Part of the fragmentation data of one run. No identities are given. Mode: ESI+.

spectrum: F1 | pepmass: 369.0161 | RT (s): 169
338.721; 100
252.931; 86
358.007; 83
332.946; 82
340.008; 81
351.898; 69
313.938; 58
348.974; 58
303.182; 51
357.219; 50
367.149; 50
355.943; 47
245.941; 46
280.987; 44
305.008; 44
350.010; 44
339.219; 42
324.926; 41

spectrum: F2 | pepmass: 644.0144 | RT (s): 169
644.011; 100
641.006; 21
641.503; 11
602.017; 9
373.963; 5
582.009; 4
288.194; 4
200.078; 4
143.088; 3
448.711; 3
611.798; 3
168.011; 3
440.792; 3
486.240; 3
578.010; 3
310.974; 3
609.286; 3
230.148; 3

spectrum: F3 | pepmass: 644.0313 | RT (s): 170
602.019; 100
640.995; 56
641.503; 39
187.008; 20
582.019; 20
617.961; 19
465.974; 18
508.913; 18
640.859; 18
395.965; 17
486.070; 17
296.181; 16
531.013; 16
210.927; 16
414.002; 16
373.968; 15
357.962; 14
369.128; 14

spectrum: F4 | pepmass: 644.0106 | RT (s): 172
644.012; 100
641.001; 26
602.027; 14
641.500; 10
582.034; 6
566.495; 4
603.021; 4
598.253; 3
604.042; 3
330.935; 3
184.979; 3
471.033; 3
641.286; 3
212.908; 3
228.907; 3
342.975; 3
478.000; 3
468.660; 3

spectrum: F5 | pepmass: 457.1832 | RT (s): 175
332.100; 100
148.111; 60
333.110; 15
455.181; 13
314.091; 11
412.991; 9
419.151; 9
133.090; 8
140.076; 8
236.967; 8
417.250; 8
161.012; 8
132.096; 7
286.121; 7
251.064; 7
255.071; 7
321.174; 7
371.684; 7

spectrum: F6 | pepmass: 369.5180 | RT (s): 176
358.005; 100
247.934; 50
313.942; 47
185.033; 43
277.980; 40
263.088; 39
354.807; 39
83.084; 35
194.942; 35
318.987; 35
197.017; 34
339.654; 34
188.086; 33
360.016; 33
212.915; 32
211.049; 31
176.987; 30
239.022; 29

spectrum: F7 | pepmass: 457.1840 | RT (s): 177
148.112; 100
332.100; 60
332.061; 11
149.113; 10
333.099; 10
337.209; 10
133.087; 9
315.088; 7
164.065; 6
228.077; 6
314.088; 6
366.991; 5
140.070; 5
169.184; 5
320.885; 5
417.161; 5
133.059; 4
136.078; 4

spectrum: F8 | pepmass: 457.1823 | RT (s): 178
148.113; 100
332.097; 75
333.098; 27
133.090; 22
149.119; 20
414.040; 16
386.046; 14
315.076; 13
455.219; 12
314.083; 12
111.048; 12
355.943; 10
246.088; 10
297.070; 10
305.142; 10
335.100; 10
165.071; 9
209.067; 9

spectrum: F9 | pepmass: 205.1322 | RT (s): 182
205.134; 100
178.124; 22
162.097; 7
125.004; 6
95.048; 6
201.082; 6
148.085; 6
84.959; 5
105.046; 5
118.973; 5
181.015; 5
193.018; 5
146.070; 5
162.974; 5
195.970; 5
203.044; 4
184.095; 4

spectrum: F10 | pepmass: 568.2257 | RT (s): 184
411.223; 100
429.233; 66
545.215; 57
447.241; 54
563.227; 44
465.255; 31
412.224; 29
393.209; 29
527.203; 22
509.183; 20
545.178; 19
430.233; 17
546.210; 17
448.247; 16
564.222; 15
491.179; 10
160.135; 10
394.205; 9

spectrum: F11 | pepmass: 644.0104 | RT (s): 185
644.011; 100
602.023; 21
641.003; 13
582.008; 9
545.209; 7
641.509; 7
592.375; 6
447.242; 6
488.978; 5
429.222; 5
530.660; 5
287.103; 5
413.232; 5
359.156; 5
361.056; 5
600.142; 5
84.085; 5
609.104; 5

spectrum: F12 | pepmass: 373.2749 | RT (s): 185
355.267; 100
373.279; 59
358.002; 54
371.160; 54
247.934; 35
357.721; 34
285.945; 32
145.102; 32
338.005; 32
333.944; 31
348.009; 30
213.163; 29
359.016; 29
147.119; 26
173.127; 26
185.954; 26
356.268; 26
158.981; 25

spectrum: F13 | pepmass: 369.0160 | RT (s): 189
349.000; 100
297.993; 81
348.004; 62
306.986; 58
328.999; 58
338.996; 58
246.922; 54
367.140; 49
268.935; 47
117.094; 46
358.007; 41
308.003; 40
125.048; 39
164.961; 39
332.304; 38
127.044; 35
243.941; 35
340.005; 35

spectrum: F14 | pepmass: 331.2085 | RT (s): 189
331.210; 100
149.061; 16
136.047; 13
126.092; 13
295.087; 13
301.021; 12
329.202; 11
170.114; 11
283.963; 9
85.100; 9
276.947; 9
285.187; 9
181.063; 8
189.005; 8
236.079; 8
249.092; 8
189.156; 8
313.042; 8

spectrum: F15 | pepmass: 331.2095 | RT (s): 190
331.210; 100
329.195; 13
295.097; 10
149.057; 8
280.158; 7
208.091; 7
297.170; 7
280.021; 7
256.218; 6
265.079; 6
143.110; 6
265.164; 6
310.207; 6
141.075; 6
175.127; 6
233.067; 6
247.868; 6
261.015; 6

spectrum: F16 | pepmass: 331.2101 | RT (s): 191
331.210; 100
149.061; 14
329.191; 10
239.163; 6
226.153; 6
144.069; 6
291.086; 5
312.189; 5
272.052; 5
286.118; 5
297.033; 5
239.087; 5
241.897; 5
284.933; 5
166.059; 5
122.072; 5
294.967; 5
215.124; 4

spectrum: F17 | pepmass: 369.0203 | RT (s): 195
247.930; 100
349.009; 95
339.214; 54
146.003; 52
229.920; 49
267.956; 47
335.679; 43
247.968; 42
328.006; 42
239.957; 41
257.006; 41
296.999; 41
188.105; 40
338.995; 37
357.996; 37
367.194; 37
136.043; 36
217.986; 36

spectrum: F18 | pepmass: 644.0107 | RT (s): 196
644.010; 100
641.002; 16
641.498; 5
602.028; 5
472.201; 3
202.997; 2
622.022; 2
362.719; 2
423.102; 2
582.020; 2
187.103; 2
561.989; 2
249.058; 2
180.103; 2
494.104; 2
546.277; 2
199.152; 2
351.957; 2

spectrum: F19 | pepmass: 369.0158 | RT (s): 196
360.012; 100
247.933; 78
369.012; 48
288.915; 45
339.222; 45
242.146; 44
235.172; 42
341.004; 42
328.669; 41
367.184; 41
294.052; 40
267.934; 39
269.204; 39
279.992; 39
280.014; 39
122.066; 38
231.939; 38
296.940; 36

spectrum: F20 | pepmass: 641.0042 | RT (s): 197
641.002; 100
602.022; 81
601.985; 28
332.987; 26
622.046; 22
522.025; 19
542.012; 19
283.128; 18
611.069; 17
298.991; 16
411.230; 15
609.228; 15
417.978; 14
472.046; 14
608.293; 14
168.972; 14
219.122; 14
522.162; 14

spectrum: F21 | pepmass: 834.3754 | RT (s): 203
180.103; 100
181.108; 16
834.365; 11
622.031; 11
238.018; 10
530.187; 7
305.185; 6
643.995; 6
374.153; 5
443.964; 5
471.499; 5
211.129; 5
190.085; 5
612.561; 5
178.879; 4
260.974; 4
483.149; 4
525.986; 4

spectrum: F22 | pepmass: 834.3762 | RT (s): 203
180.102; 100
834.372; 42
530.199; 27
305.187; 12
831.348; 8
145.055; 7
303.168; 7
212.990; 6
368.373; 6
583.041; 6
618.499; 6
215.078; 6
311.028; 6
383.979; 5
530.415; 5
285.126; 5
336.959; 5
589.093; 5

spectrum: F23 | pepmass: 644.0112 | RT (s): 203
644.009; 100
641.007; 17
602.039; 5
641.510; 5
640.510; 5
622.038; 4
601.991; 4
403.929; 4
538.835; 4
562.002; 4
641.815; 4
527.991; 3
324.118; 3
492.913; 3
287.946; 3
617.983; 3
247.931; 3
506.960; 3

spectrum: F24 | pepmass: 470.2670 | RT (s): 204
470.266; 100
345.178; 40
346.191; 18
211.123; 15
156.076; 12
285.157; 12
136.075; 9
468.324; 9
431.044; 9
166.085; 9
118.003; 8
422.310; 8
173.112; 8
182.056; 8
467.183; 8
172.107; 8
231.073; 8
255.208; 8

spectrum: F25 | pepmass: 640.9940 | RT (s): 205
640.998; 100
602.022; 49
328.153; 15
546.133; 15
287.941; 14
268.089; 14
492.300; 14
426.366; 13
455.979; 13
349.034; 13
601.852; 13
136.919; 12
453.043; 12
638.977; 12
481.986; 12
596.237; 12
420.505; 12
601.939; 12

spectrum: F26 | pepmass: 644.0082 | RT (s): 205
644.013; 100
641.007; 18
602.013; 11
562.017; 6
390.200; 6
323.054; 5
391.976; 5
603.018; 5
276.920; 5
641.509; 5
159.148; 4
339.964; 4
519.991; 4
567.572; 4
312.945; 4
327.963; 4
400.229; 4
570.208; 4

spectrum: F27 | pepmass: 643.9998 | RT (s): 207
644.009; 100
641.006; 29
602.028; 14
641.502; 12
640.876; 6
477.986; 6
642.005; 5
615.976; 5
537.031; 4
591.311; 4
393.969; 4
394.200; 4
501.787; 4
604.035; 4
260.936; 3
521.657; 3
575.604; 3
616.802; 3

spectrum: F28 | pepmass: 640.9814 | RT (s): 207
602.015; 100
603.037; 64
622.031; 64
269.946; 55
255.116; 50
490.945; 41
433.989; 39
539.965; 39
581.601; 39
311.949; 37
578.969; 37
140.071; 36
520.014; 36
639.349; 35
522.551; 34
367.178; 33
521.996; 33
553.064; 33

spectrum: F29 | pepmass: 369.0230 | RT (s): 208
355.950; 100
245.941; 94
348.008; 92
360.008; 89
179.101; 77
267.057; 75
283.054; 72
212.917; 68
236.944; 68
293.047; 68
311.947; 68
179.014; 66
288.935; 66
290.924; 66
338.005; 66
179.121; 64
196.096; 62
293.940; 58

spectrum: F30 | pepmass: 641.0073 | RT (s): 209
641.009; 100
602.014; 83
440.756; 29
265.947; 28
623.354; 28
328.194; 25
543.008; 23
622.045; 23
84.081; 22
393.967; 21
435.977; 21
472.260; 21
178.055; 20
578.624; 20
625.610; 20
319.155; 20
406.122; 20
516.236; 20

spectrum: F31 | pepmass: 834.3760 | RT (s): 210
180.103; 100
834.373; 30
303.174; 27
305.187; 20
181.106; 13
278.026; 7
530.170; 7
530.198; 7
730.224; 7
342.059; 7
529.183; 7
528.185; 6
531.217; 6
614.267; 6
436.273; 6
130.070; 6
304.169; 6
351.147; 6

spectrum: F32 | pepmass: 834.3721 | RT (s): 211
180.103; 100
181.107; 22
305.196; 14
531.201; 14
622.052; 14
530.201; 14
530.172; 12
403.110; 11
306.191; 10
121.087; 10
480.099; 9
766.110; 9
442.377; 9
497.133; 9
753.697; 9
700.362; 8
602.204; 8
675.945; 8

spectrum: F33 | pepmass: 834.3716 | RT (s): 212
180.103; 100
834.375; 31
530.195; 14
305.189; 12
182.109; 11
181.103; 11
305.173; 11
303.181; 7
531.191; 6
832.360; 6
129.094; 6
644.002; 6
387.066; 5
482.527; 5
613.350; 5
730.642; 5
560.660; 5
549.973; 5

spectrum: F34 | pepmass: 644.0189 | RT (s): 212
644.011; 100
602.015; 14
641.010; 11
641.505; 9
641.138; 7
565.182; 7
642.000; 7
275.993; 6
575.175; 6
521.993; 6
416.103; 6
507.096; 6
495.047; 6
274.937; 5
641.060; 5
227.996; 5
469.271; 5
566.660; 5

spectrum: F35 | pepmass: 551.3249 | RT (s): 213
148.112; 100
551.326; 47
149.115; 11
133.090; 11
400.851; 6
254.865; 6
389.213; 6
148.060; 6
317.143; 6
463.537; 6
118.068; 5
273.162; 5
199.933; 5
516.254; 5
174.887; 5
259.001; 5
395.184; 5
361.107; 4

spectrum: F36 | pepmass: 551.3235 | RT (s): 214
148.112; 100
551.321; 49
133.088; 10
149.113; 8
509.260; 5
507.305; 5
496.607; 4

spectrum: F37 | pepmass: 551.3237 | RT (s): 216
148.112; 100
551.325; 38
149.117; 11
134.096; 5
290.954; 4
438.263; 4
335.117; 4

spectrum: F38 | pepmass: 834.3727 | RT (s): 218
180.102; 100
305.186; 13
303.172; 11
530.195; 8
181.102; 8
834.365; 8
306.185; 6
531.197; 5

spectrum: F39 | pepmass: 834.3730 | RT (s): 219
180.103; 100
305.186; 21
530.196; 20
181.107; 14
834.367; 12
303.172; 8
531.221; 4
531.195; 4

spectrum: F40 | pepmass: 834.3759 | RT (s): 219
180.102; 100
530.194; 20
305.184; 14
834.372; 11
181.105; 10
306.188; 7
531.195; 5

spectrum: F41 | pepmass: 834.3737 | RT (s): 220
180.103; 100
305.187; 36
530.197; 33
834.376; 21
181.107; 10
531.202; 8
306.190; 6

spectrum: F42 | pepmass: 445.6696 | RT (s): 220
430.333; 100
431.334; 16
128.070; 9
161.134; 6
255.218; 5
273.219; 5
147.114; 4

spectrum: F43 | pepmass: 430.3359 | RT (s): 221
430.330; 100
127.111; 15
407.061; 13
408.465; 11
362.058; 10
412.024; 9
397.289; 9
406.004; 9
413.767; 8
331.222; 8
109.098; 7
223.090; 7
328.722; 7
332.227; 7
415.131; 7
100.119; 7
263.078; 7
379.222; 7

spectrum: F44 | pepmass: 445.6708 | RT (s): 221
430.334; 100
431.333; 19
273.225; 12
255.213; 10
128.071; 7
430.253; 5
156.105; 5
383.290; 4

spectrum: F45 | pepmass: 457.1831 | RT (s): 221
180.101; 100
305.186; 18
181.104; 13
317.007; 7
211.077; 7
140.069; 7
440.231; 6
353.138; 6
218.094; 5
236.051; 5
441.208; 5
155.013; 5
368.154; 5
297.226; 5
306.201; 5
133.103; 5
180.010; 5
360.921; 5

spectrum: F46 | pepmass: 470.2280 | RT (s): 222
345.150; 100
269.193; 20
346.149; 19
251.179; 12
371.259; 12
378.293; 12
468.293; 10
183.114; 10
428.881; 9
345.259; 9
395.323; 9
150.013; 8
336.257; 8
392.202; 8
311.234; 8
317.139; 8
470.231; 8
352.942; 8

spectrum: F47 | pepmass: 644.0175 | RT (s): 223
644.014; 100
641.004; 21
602.029; 7
642.011; 4
245.937; 3
641.380; 3
622.032; 3
279.895; 3
209.029; 3
216.096; 3
641.488; 3
159.090; 2
466.105; 2
626.331; 2
420.175; 2
471.928; 2
585.364; 2
594.327; 2

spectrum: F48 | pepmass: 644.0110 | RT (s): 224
644.011; 100
641.002; 30
602.026; 26
641.508; 9
582.022; 6
612.055; 5
140.066; 5
579.169; 5
622.022; 5
626.348; 5
391.115; 5
374.198; 5
424.490; 5
468.174; 5
498.219; 5
640.947; 5
641.987; 5
415.146; 5

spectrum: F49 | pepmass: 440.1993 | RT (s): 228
177.053; 100
145.028; 29
325.144; 23
323.089; 16
149.061; 15
177.023; 14
291.922; 14
252.113; 14
139.108; 13
350.090; 13
313.015; 12
181.006; 12
373.888; 11
86.099; 10
115.087; 10
207.092; 10
271.059; 10
281.930; 10

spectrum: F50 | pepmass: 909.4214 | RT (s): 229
909.425; 100
643.270; 16
366.986; 16
564.270; 14
595.579; 12
644.259; 12
290.245; 12
311.962; 12
306.055; 11
550.357; 11
680.203; 11
263.086; 11
335.859; 11
349.965; 11
267.168; 10
519.931; 10
656.012; 10
891.802; 10

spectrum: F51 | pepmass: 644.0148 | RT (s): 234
644.009; 100
641.510; 13
641.012; 12
602.033; 7
637.998; 5
640.379; 5
642.005; 5
344.174; 4
617.979; 4
640.133; 4
640.938; 4
444.512; 4
490.165; 4
633.280; 4
516.160; 4
579.325; 4
288.988; 4
626.350; 4

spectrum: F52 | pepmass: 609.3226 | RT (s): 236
180.105; 100
303.172; 49
305.182; 18
181.099; 14
120.084; 14
545.215; 12
467.235; 11
299.903; 11
291.167; 11
392.046; 10
519.249; 10
430.979; 10
484.273; 10
539.226; 10
384.801; 9
550.344; 9
295.927; 9
304.171; 9

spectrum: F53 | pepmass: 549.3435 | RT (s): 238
549.346; 100
299.175; 90
300.183; 60
547.342; 14
136.077; 10
425.264; 10
424.272; 9
256.126; 8
323.151; 7
491.327; 7
271.151; 6
493.213; 6
184.102; 6
475.702; 6
532.329; 6
313.207; 6
301.185; 6
392.992; 6

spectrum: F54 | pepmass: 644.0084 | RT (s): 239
644.008; 100
641.007; 22
602.020; 18
637.966; 8
568.851; 6
546.615; 6
340.219; 6
357.151; 5
257.107; 5
274.135; 5
301.180; 5
398.875; 5
492.176; 5
511.459; 5
291.184; 5
355.036; 5
495.211; 5
504.982; 5

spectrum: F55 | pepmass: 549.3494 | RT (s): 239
300.184; 100
299.176; 93
301.186; 30
547.327; 25
225.140; 20
211.123; 15
241.164; 13
369.018; 12
465.183; 11
277.152; 10
397.182; 10
305.076; 10
274.140; 10
227.155; 10
437.093; 10
159.010; 9
272.940; 9
431.280; 9

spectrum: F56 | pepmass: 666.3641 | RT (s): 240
666.362; 100
114.130; 68
622.033; 32
129.110; 10
502.025; 9
415.664; 9
289.116; 9
311.110; 9
455.185; 9
483.079; 9
486.078; 8
539.542; 8
607.674; 8
643.897; 8
485.062; 8
290.156; 8
440.161; 8
624.213; 8

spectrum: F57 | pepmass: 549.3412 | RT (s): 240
299.177; 100
300.184; 77
549.344; 40
547.337; 22
227.153; 12
203.029; 11
225.141; 11
425.269; 11
271.142; 11
426.267; 11
546.247; 9
301.191; 9
465.780; 9
355.286; 8
176.084; 8
158.994; 8
227.190; 8
205.964; 7

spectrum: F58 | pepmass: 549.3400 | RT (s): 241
300.185; 100
299.177; 74
549.344; 51
301.191; 16
465.251; 14
393.221; 14
425.262; 14
413.270; 14
415.332; 14
547.323; 13
426.262; 12
143.082; 11
226.147; 11
449.077; 11
298.930; 10
486.002; 9
424.254; 9
351.029; 9

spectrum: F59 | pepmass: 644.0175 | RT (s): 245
644.011; 100
641.004; 20
180.101; 7
382.904; 6
455.972; 5
247.907; 5
602.031; 5
625.328; 5
336.197; 4
208.928; 4
335.167; 4
562.015; 4
641.515; 4
281.165; 4
509.212; 4
86.091; 4
421.191; 4
264.273; 4

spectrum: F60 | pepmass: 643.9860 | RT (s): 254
640.990; 100
602.033; 71
312.934; 56
582.017; 49
177.056; 48
601.979; 43
363.125; 42
506.227; 42
531.977; 42
389.279; 40
248.973; 38
545.002; 38
186.006; 37
561.724; 37
305.164; 36
611.231; 36
264.994; 34
302.674; 34

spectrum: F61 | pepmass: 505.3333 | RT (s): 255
505.335; 100
444.318; 10
273.224; 6
450.277; 4
502.536; 4
503.280; 4
486.106; 4
414.687; 4
432.869; 3
85.027; 3
168.098; 3
489.370; 3
502.278; 3
439.155; 3
284.991; 3
293.187; 3
471.972; 3
291.973; 3

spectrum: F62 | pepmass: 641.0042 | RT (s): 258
641.005; 100
254.142; 64
602.029; 63
348.197; 56
582.019; 56
581.124; 55
229.075; 48
535.568; 48
523.566; 45
616.624; 45
212.063; 44
220.114; 41
222.008; 41
465.945; 41
237.064; 40
273.158; 40
222.168; 39
434.116; 39

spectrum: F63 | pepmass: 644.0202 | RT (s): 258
641.008; 100
602.018; 47
459.211; 40
336.947; 37
373.967; 37
188.014; 31
345.867; 28
542.536; 28
133.972; 27
352.157; 27
641.184; 27
405.089; 25
333.193; 25
513.504; 25
599.031; 25
347.029; 24
589.618; 24
243.947; 23

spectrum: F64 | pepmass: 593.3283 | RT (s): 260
301.153; 100
180.102; 50
343.166; 47
470.264; 44
345.176; 41
593.331; 40
303.170; 35
591.360; 32
571.258; 24
181.109; 19
305.192; 19
273.157; 15
302.168; 15
466.248; 15
344.173; 14
410.139; 13
555.272; 13
154.938; 12

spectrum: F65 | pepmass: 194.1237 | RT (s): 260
135.042; 100
180.061; 57
99.989; 52
116.934; 44
116.002; 43
188.972; 43
177.158; 41
175.148; 39
118.917; 37
170.974; 37
113.055; 35
177.031; 30

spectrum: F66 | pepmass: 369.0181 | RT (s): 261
247.931; 100
358.012; 91
348.008; 72
340.004; 58
349.002; 58
322.119; 57
288.691; 50
353.775; 50
351.043; 47
330.007; 42
95.048; 41
343.183; 41
367.212; 41
338.994; 37
345.368; 37
347.123; 37
354.971; 36
245.930; 35

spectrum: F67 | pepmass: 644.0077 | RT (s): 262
644.009; 100
641.001; 27
602.034; 12
641.125; 10
641.646; 9
350.210; 9
344.151; 8
347.148; 8
518.193; 8
586.273; 8
641.064; 8
87.102; 8
221.139; 8
586.964; 8
259.105; 8
578.891; 8
601.972; 8
603.023; 8

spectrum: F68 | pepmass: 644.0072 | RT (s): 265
644.013; 100
640.997; 13
350.221; 11
349.212; 10
164.109; 9
602.020; 6
446.199; 6
602.941; 6
581.845; 6
195.002; 5
641.229; 5
186.122; 5
434.504; 5
520.005; 5
217.945; 5
562.006; 5
264.028; 5
296.936; 5

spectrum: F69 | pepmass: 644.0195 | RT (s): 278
644.010; 100
448.275; 9
582.009; 9
613.917; 9
182.106; 9
170.967; 8
353.150; 8
355.844; 8
515.232; 8
620.000; 8
625.009; 8
135.081; 7
375.027; 7
579.040; 7
162.914; 7
640.999; 7
641.357; 7
641.475; 7

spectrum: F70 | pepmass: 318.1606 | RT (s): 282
180.104; 100
181.104; 25
242.069; 22
206.054; 16
240.053; 13
224.057; 9
149.056; 8
136.109; 8
120.082; 7
138.090; 6
305.188; 6
260.085; 6
198.086; 6
162.060; 6
222.046; 5
203.022; 4
165.045; 4
205.037; 4

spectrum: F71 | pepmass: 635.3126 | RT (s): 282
635.316; 100
367.154; 95
349.144; 70
510.228; 34
224.060; 21
456.216; 20
368.162; 20
180.102; 18
345.146; 16
206.049; 15
181.107; 12
254.071; 11
361.144; 10
350.141; 8
242.056; 8
225.069; 8
633.325; 7
403.140; 7

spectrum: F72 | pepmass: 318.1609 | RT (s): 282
180.103; 100
242.070; 33
224.063; 20
206.048; 16
181.104; 13
126.093; 11
121.088; 9
204.033; 8
295.138; 6
241.075; 4
138.094; 4
303.165; 4

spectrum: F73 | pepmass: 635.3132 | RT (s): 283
635.310; 100
367.152; 55
349.141; 39
510.227; 21
242.072; 21
224.057; 19
456.215; 19
180.103; 17
633.292; 13
254.072; 11
368.158; 10
350.146; 8
511.233; 8
379.156; 7
365.136; 6
331.131; 6
345.146; 6
385.146; 5

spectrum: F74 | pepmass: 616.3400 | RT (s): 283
315.168; 100
202.084; 71
180.103; 48
327.171; 27
148.073; 22
243.943; 22
540.004; 20
247.934; 20
305.189; 18
316.174; 17
246.917; 17
413.979; 17
331.952; 16
267.944; 16
393.975; 15
477.989; 14
245.937; 14
285.956; 13

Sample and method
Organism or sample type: Homo sapiens
Mass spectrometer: impact
Preparation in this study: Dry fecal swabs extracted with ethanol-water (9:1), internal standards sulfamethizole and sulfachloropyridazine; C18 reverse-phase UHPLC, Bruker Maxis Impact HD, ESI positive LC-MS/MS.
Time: day 24
Extract: ethanol-water (9:1)
Clinical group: healthy
Material: feces
Method: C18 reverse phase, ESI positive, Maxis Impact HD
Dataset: Malawi Legume Study
MassIVE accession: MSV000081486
